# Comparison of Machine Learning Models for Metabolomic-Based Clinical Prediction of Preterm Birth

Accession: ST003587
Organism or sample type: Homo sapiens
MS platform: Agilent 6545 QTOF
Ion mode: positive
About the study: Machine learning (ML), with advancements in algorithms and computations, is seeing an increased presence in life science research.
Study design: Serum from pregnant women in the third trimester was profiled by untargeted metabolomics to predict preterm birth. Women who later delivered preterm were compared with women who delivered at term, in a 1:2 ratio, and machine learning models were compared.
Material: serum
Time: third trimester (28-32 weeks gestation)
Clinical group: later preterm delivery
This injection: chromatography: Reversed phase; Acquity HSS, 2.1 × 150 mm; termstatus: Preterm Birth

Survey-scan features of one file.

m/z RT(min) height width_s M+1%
411.197 7.86 5.8e2 4 -
667.418 7.86 5.5e2 11 -
230.247 7.87 1.6e3 5 19
247.166 7.87 8.9e2 4 -
155.107 7.87 6.8e2 3 -
138.057 7.87 5.5e2 5 -
61.007 7.88 1.1e3 118 -
601.365 7.88 9.5e2 9 -
200.164 7.88 5.3e2 3 -
177.007 7.88 5.6e2 53 -
177.089 7.88 5.4e2 4 -
413.135 7.89 2.8e3 9 -
579.364 7.89 1.7e3 11 25
337.161 7.89 1.4e3 4 -
623.390 7.89 9.4e2 12 34
579.853 7.89 7.5e2 9 -
293.135 7.89 5.1e2 8 -
431.260 7.89 1.9e3 6 21
557.339 7.89 1.4e3 11 56
535.338 7.90 2.5e3 11 23
491.314 7.90 3.4e3 11 19
489.171 7.90 7.9e2 9 -
414.138 7.90 6.3e2 10 -
535.827 7.91 9.3e2 11 -
601.866 7.91 5.7e2 8 -
513.313 7.91 2.0e3 10 53
295.151 7.91 8.8e2 4 -
322.200 7.91 6.4e2 3 -
504.320 7.91 5.2e2 6 -
491.801 7.93 1.1e3 11 -
503.317 7.94 1.8e3 7 -
315.213 7.94 1.1e3 5 -
239.162 7.95 2.6e3 4 14
469.788 7.95 1.2e3 11 35
459.068 7.95 1.0e3 4 -
221.114 7.95 5.9e2 8 -
157.500 7.95 5.1e2 3 -
179.515 7.95 5.1e2 3 -
258.534 7.95 3.6e3 3 28
219.047 7.95 2.5e3 4 11
180.963 7.95 1.8e3 4 -
158.519 7.95 1.3e3 3 28
162.038 7.95 9.4e2 4 36
319.989 7.95 6.8e2 4 -
178.014 7.96 2.4e3 3 20
150.016 7.96 2.2e3 4 -
302.999 7.96 1.7e3 3 -
129.001 7.96 1.4e3 4 -
347.040 7.96 1.4e3 3 36
175.024 7.96 1.0e3 4 -
321.166 7.96 9.1e2 4 -
171.027 7.96 6.8e2 4 -
179.013 7.96 1.5e3 4 -
359.239 7.96 1.2e3 12 19
339.176 7.96 1.0e3 4 -
150.513 7.96 9.0e2 5 -
180.012 7.96 6.3e2 5 -
236.073 7.96 5.2e2 5 -
303.156 7.97 2.0e3 4 16
213.128 7.97 5.5e2 4 -
458.295 7.97 5.2e2 10 -
469.287 7.98 2.1e3 11 -
321.107 7.98 5.8e2 4 -
385.220 7.99 2.2e3 4 19
212.088 7.99 1.4e3 3 -
367.210 7.99 1.4e3 6 28
292.187 7.99 1.4e3 4 -
379.208 7.99 5.3e2 4 -
447.775 7.99 9.2e2 10 -
172.169 8.00 3.0e3 4 12
277.140 8.01 1.9e3 7 18
223.166 8.01 6.3e2 5 -
273.145 8.02 7.0e2 6 -
251.161 8.02 6.0e2 6 -
81.520 8.02 1.2e3 56 -
249.145 8.03 3.2e3 10 -
425.260 8.03 1.6e3 11 48
265.104 8.03 6.2e2 3 -
128.951 8.04 1.6e3 130 -
403.749 8.04 5.5e2 12 -
247.130 8.05 2.0e3 4 -
385.137 8.05 1.2e3 4 -
225.148 8.06 7.3e2 5 -
223.130 8.06 2.3e3 4 17
381.234 8.06 5.9e2 12 -
142.976 8.07 1.4e3 116 -
403.256 8.07 1.1e3 3 -
261.109 8.10 8.6e2 4 -
461.271 8.10 6.0e2 10 -
307.187 8.11 2.0e3 3 15
212.088 8.12 1.5e3 4 23
385.220 8.12 1.3e3 3 -
178.123 8.12 7.8e2 4 -
96.960 8.12 9.4e2 113 -
417.244 8.12 6.9e2 7 -
232.601 8.12 5.6e2 3 -
425.213 8.13 1.0e3 4 -
160.957 8.13 7.9e2 53 -
225.128 8.14 5.4e2 13 -
101.950 8.15 1.7e3 115 -
265.104 8.15 6.1e2 8 -
299.182 8.18 2.3e3 4 23
305.171 8.18 7.3e2 7 -
305.208 8.19 9.5e2 5 -
257.070 8.19 7.0e2 4 -
311.181 8.19 5.1e2 14 -
224.095 8.20 6.8e2 4 -
325.161 8.20 5.4e2 17 -
432.309 8.20 2.2e3 4 27
265.149 8.20 1.5e3 3 27
244.637 8.20 1.2e3 4 -
285.065 8.20 8.4e2 4 -
630.386 8.20 7.4e2 11 -
373.218 8.20 6.7e2 4 -
230.113 8.20 5.7e2 4 -
450.320 8.21 2.6e3 3 25
414.299 8.21 2.5e3 3 26
607.396 8.21 7.3e2 7 -
494.284 8.21 5.6e2 4 -
302.304 8.21 1.8e3 4 18
347.266 8.21 9.2e2 3 -
179.143 8.21 8.8e2 4 -
488.267 8.21 5.7e2 4 -
652.399 8.21 5.3e2 12 65
325.284 8.21 5.1e2 3 -
265.176 8.22 8.5e2 18 -
299.145 8.22 3.2e3 4 13
223.167 8.22 7.8e2 11 -
630.887 8.22 5.5e2 9 -
219.135 8.23 2.3e3 4 -
608.373 8.23 9.7e2 11 66
606.381 8.23 1.5e3 6 -
586.861 8.23 7.6e2 10 38
330.245 8.24 5.7e2 3 -
201.185 8.24 5.6e2 18 -
309.130 8.24 5.4e2 4 -
213.148 8.25 8.9e2 3 -
253.140 8.25 1.5e3 4 -
155.570 8.25 8.4e2 3 -
418.252 8.25 6.4e2 13 -
405.187 8.26 2.9e3 4 20
586.359 8.26 1.2e3 10 24
275.122 8.26 7.0e2 4 -
176.142 8.26 6.6e2 3 -
404.205 8.26 9.3e2 3 -
425.135 8.26 9.0e2 3 -
387.179 8.27 1.2e3 3 -
343.208 8.27 8.6e2 13 -
564.347 8.27 1.3e3 12 -
239.162 8.27 5.3e2 4 -
307.150 8.28 5.2e2 13 -
291.205 8.28 1.3e3 3 -
269.207 8.29 8.3e2 4 -
183.174 8.29 6.6e2 8 -
295.151 8.29 5.5e2 15 -
259.130 8.30 1.8e3 8 16
303.216 8.30 1.2e3 4 -
335.181 8.30 9.5e2 4 -
374.226 8.30 7.4e2 14 -
285.205 8.31 1.5e3 3 -
564.848 8.31 9.0e2 11 -
347.180 8.31 5.9e2 4 -
542.334 8.31 1.6e3 11 66
191.599 8.31 7.5e2 4 -
396.240 8.32 7.0e2 13 52
520.321 8.33 1.6e3 11 55
253.177 8.33 1.3e3 7 -
105.562 8.33 6.3e2 4 -
126.075 8.33 1.2e3 3 -
223.130 8.34 5.2e2 6 -
198.185 8.34 5.8e2 4 -
681.436 8.35 9.4e2 16 -
313.234 8.35 7.1e2 4 -
638.414 8.36 5.4e2 13 -
235.130 8.36 7.9e2 4 -
311.145 8.37 1.7e3 6 -
498.308 8.37 1.5e3 11 56
191.106 8.37 5.4e2 3 -
224.604 8.38 3.0e3 4 24
279.192 8.38 2.1e3 6 -
476.796 8.38 7.0e2 12 52
232.590 8.38 6.2e2 3 -
407.182 8.38 2.8e3 3 21
476.185 8.38 2.1e3 3 27
388.200 8.38 1.6e3 3 54
221.117 8.38 1.4e3 3 -
255.156 8.38 1.1e3 4 -
470.168 8.38 9.5e2 4 -
175.111 8.38 7.5e2 3 -
208.065 8.38 6.5e2 3 -
234.588 8.38 5.1e2 3 -
593.385 8.39 2.4e3 12 30
453.178 8.39 1.4e3 4 20
342.176 8.39 1.1e3 3 44
233.590 8.39 9.9e2 3 34
459.195 8.39 9.1e2 4 -
187.586 8.39 8.5e2 3 -
291.156 8.39 7.2e2 7 -
333.166 8.39 7.0e2 3 -
392.135 8.39 5.5e2 3 -
637.411 8.39 1.6e3 13 -
199.093 8.39 1.2e3 4 -
454.783 8.39 5.4e2 13 -
339.153 8.40 2.6e3 4 17
262.143 8.40 2.4e3 4 -
472.302 8.40 2.3e3 3 28
450.320 8.40 2.2e3 3 30
178.581 8.40 2.1e3 4 29
374.163 8.40 1.7e3 4 -
476.294 8.40 1.4e3 12 -
208.099 8.40 8.9e2 4 -
161.096 8.40 7.1e2 3 -
315.134 8.41 1.7e3 3 39
414.297 8.41 9.7e2 3 27
123.116 8.41 5.5e2 4 -
309.166 8.41 5.4e2 19 -
345.201 8.41 5.3e2 3 -
275.161 8.41 2.3e3 11 18
347.182 8.41 1.2e3 4 -
269.147 8.41 1.2e3 4 -
114.502 8.41 8.3e2 3 -
93.989 8.41 8.1e2 4 -
531.218 8.41 6.1e2 4 -
181.038 8.41 5.7e2 4 -
269.172 8.42 2.4e3 4 14
233.153 8.42 1.3e3 4 -
242.070 8.42 1.2e3 3 27
454.281 8.42 1.2e3 10 -
324.038 8.42 8.3e2 4 -
432.309 8.42 6.1e2 3 -
307.048 8.42 2.1e3 4 15
137.523 8.42 9.9e2 4 -
57.069 8.42 6.3e2 5 -
121.028 8.42 5.8e2 3 -
172.052 8.43 8.5e2 4 -
549.359 8.43 3.5e3 11 -
251.127 8.44 1.1e3 4 -
379.208 8.44 8.6e2 4 -
209.117 8.44 6.9e2 3 -
255.098 8.46 9.3e2 4 -
550.362 8.46 7.9e2 12 -
437.192 8.46 2.3e3 3 21
339.177 8.47 1.7e3 8 21
439.229 8.47 7.3e2 4 -
445.198 8.47 7.7e2 10 -
432.268 8.48 8.3e2 12 -
333.202 8.49 1.9e3 4 20
506.336 8.49 9.8e2 11 -
561.359 8.49 1.4e3 8 31
219.174 8.49 7.5e2 4 -
461.943 8.50 5.1e2 8 82
489.302 8.51 1.6e3 6 26
659.407 8.51 6.3e2 11 -
337.161 8.51 5.2e2 4 -
363.177 8.52 1.5e3 4 -
122.096 8.53 9.6e2 7 -
335.218 8.54 1.7e3 4 26
231.135 8.54 2.3e3 4 -
186.956 8.54 1.2e3 87 -
410.255 8.54 5.3e2 14 -
306.205 8.55 2.0e3 4 -
462.310 8.55 1.1e3 11 -
121.088 8.55 9.0e2 4 -
305.208 8.55 3.7e3 8 -
269.208 8.55 1.7e3 4 18
284.221 8.55 8.9e2 4 -
84.959 8.56 1.8e3 116 -
475.286 8.56 5.1e2 5 -
491.299 8.58 7.3e2 16 -
186.185 8.58 1.4e3 4 -
563.339 8.58 5.2e2 9 -
249.145 8.59 1.2e3 4 -
321.166 8.59 8.9e2 4 -
615.380 8.59 8.8e2 11 30
593.869 8.59 6.5e2 12 -
415.210 8.59 5.5e2 4 -
315.156 8.59 5.2e2 4 -
473.145 8.59 5.1e2 8 -
415.151 8.61 7.3e2 10 -
347.182 8.61 7.0e2 4 -
519.312 8.62 5.2e2 12 -
615.882 8.62 5.8e2 11 -
195.583 8.63 6.1e2 4 -
223.130 8.64 9.6e2 11 -
350.986 8.65 2.6e3 4 -
329.004 8.65 6.8e2 6 -
98.984 8.65 5.8e2 6 -
447.775 8.65 5.5e2 12 -
348.989 8.65 2.5e3 4 -
352.983 8.65 7.1e2 3 -
289.177 8.66 1.1e3 4 -
327.007 8.66 6.7e2 6 -
252.122 8.66 6.5e2 3 -
239.125 8.66 1.4e3 3 -
261.145 8.66 9.2e2 4 -
255.194 8.66 5.5e2 8 -
571.354 8.67 1.0e3 11 71
417.224 8.67 5.5e2 4 -
373.255 8.68 1.3e3 7 23
447.273 8.68 1.3e3 12 -
549.343 8.69 1.1e3 10 25
469.287 8.69 1.0e3 12 -
345.202 8.69 9.8e2 5 -
269.172 8.69 5.8e2 6 -
241.075 8.69 6.1e2 3 -
327.156 8.69 6.0e2 3 -
271.189 8.70 1.3e3 3 -
164.077 8.70 1.2e3 4 -
373.152 8.70 5.9e2 3 -
184.591 8.70 1.7e3 4 -
257.174 8.70 1.4e3 4 -
549.843 8.70 7.1e2 11 39
517.275 8.70 5.5e2 4 -
221.151 8.71 3.7e3 11 -
435.234 8.71 6.8e2 4 -
505.323 8.71 5.8e2 2 -
445.208 8.71 5.2e2 4 -
200.106 8.71 2.6e3 4 27
220.620 8.72 6.8e2 4 -
664.422 8.73 1.2e3 6 -
277.141 8.73 7.9e2 5 -
475.286 8.73 5.4e2 11 -
783.505 8.73 5.1e2 13 -
363.177 8.74 1.8e3 4 21
425.260 8.74 1.5e3 11 -
527.328 8.74 1.1e3 11 54
179.106 8.74 9.1e2 4 -
665.437 8.74 5.7e2 8 -
403.247 8.74 1.8e3 11 38
324.216 8.74 1.2e3 3 -
147.031 8.74 8.9e2 118 -
293.135 8.74 5.1e2 4 -
235.166 8.75 1.6e3 10 -
195.583 8.75 1.3e3 3 -
425.762 8.75 6.7e2 14 -
505.817 8.78 6.2e2 11 -
381.736 8.78 5.7e2 13 -
237.146 8.79 3.5e3 4 12
381.234 8.80 1.8e3 11 -
329.229 8.80 1.5e3 6 -
295.152 8.80 7.4e2 4 -
386.252 8.80 7.1e2 4 -
407.181 8.80 6.5e2 3 -
505.316 8.81 9.7e2 10 -
739.479 8.81 8.6e2 13 42
313.164 8.81 7.0e2 4 -
369.225 8.81 5.2e2 4 -
351.215 8.81 9.9e2 4 -
283.130 8.82 6.2e2 3 -
468.306 8.82 5.9e2 5 -
269.171 8.83 8.9e2 4 -
441.164 8.83 5.2e2 6 -
357.202 8.83 1.3e3 4 -
331.141 8.83 8.8e2 4 -
696.456 8.83 6.7e2 11 -
453.244 8.83 6.0e2 3 -
347.218 8.83 5.4e2 5 -
163.586 8.84 2.2e3 4 17
777.392 8.84 1.4e3 2 36
143.072 8.84 6.1e2 3 -
432.250 8.84 5.4e2 6 -
431.260 8.84 5.3e2 5 -
695.453 8.85 2.1e3 11 -
319.187 8.85 1.5e3 11 -
823.377 8.85 5.4e2 2 -
172.169 8.85 3.8e3 4 12
412.320 8.85 3.0e3 4 27
233.587 8.85 2.1e3 4 26
339.213 8.85 1.4e3 4 20
254.099 8.85 1.3e3 4 23
795.358 8.85 8.7e2 2 -
404.218 8.85 6.0e2 4 -
160.562 8.86 1.8e3 4 16
181.076 8.86 1.1e3 3 -
359.220 8.87 5.5e2 15 -
651.427 8.90 3.7e3 11 27
483.302 8.90 7.6e2 11 -
564.346 8.90 5.5e2 14 69
461.289 8.91 5.5e2 8 -
267.192 8.91 7.6e2 5 -
283.160 8.91 6.6e2 2 -
267.156 8.91 5.5e2 6 -
247.167 8.92 3.2e3 6 -
251.197 8.92 2.2e3 5 19
296.161 8.92 1.7e3 4 25
325.162 8.92 1.2e3 5 -
449.212 8.92 7.2e2 4 -
241.119 8.92 6.6e2 3 -
317.171 8.92 6.2e2 7 -
140.068 8.92 1.1e3 6 -
363.177 8.92 6.6e2 4 -
501.176 8.93 6.7e2 3 -
125.986 8.94 3.4e3 132 -
285.107 8.94 2.5e3 2 -
271.086 8.94 1.6e3 4 -
90.976 8.94 1.2e3 2 -
323.146 8.94 1.2e3 5 -
569.328 8.94 9.0e2 3 -
243.090 8.94 6.6e2 3 -
313.234 8.94 6.3e2 4 -
